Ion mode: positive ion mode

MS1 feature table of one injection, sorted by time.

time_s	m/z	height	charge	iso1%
634	112.518	6.1e0	-	-
635	185.922	2.0e1	-	-
635	178.994	1.3e1	-	-
636	179.071	6.1e0	-	-
637	130.968	9.1e0	-	-
637	176.955	4.1e0	-	-
638	184.931	1.4e1	-	-
638	158.007	1.3e1	-	-
639	112.961	1.2e1	-	-
640	113.016	6.6e0	-	-
640	112.518	6.1e0	-	-
640	285.850	5.1e0	-	-
642	147.953	1.4e1	-	-
642	159.971	1.2e1	-	-
642	102.012	9.7e0	-	-
643	128.954	1.2e1	-	-
643	133.932	6.1e0	-	-
644	291.889	1.9e1	-	-
644	267.895	1.0e1	-	-
645	306.896	7.1e0	-	-
646	221.082	5.3e0	-	-
647	100.961	1.8e1	-	-
648	185.926	1.8e1	-	-
648	223.995	7.1e0	-	-
648	108.905	3.0e0	-	-
649	140.948	1.8e1	-	-
649	118.960	9.4e0	-	-
649	183.928	8.1e0	-	-
650	119.958	1.5e1	-	-
651	161.967	6.1e0	-	-
652	101.073	1.5e1	-	-
652	482.828	5.1e0	-	-
653	250.860	1.2e1	-	-
653	158.003	9.1e0	-	-
654	171.147	1.0e1	-	-
654	101.098	5.9e0	-	-
656	100.350	4.1e0	-	-
657	111.521	1.7e1	-	-
657	109.970	1.0e1	-	-
658	125.964	1.9e1	-	-
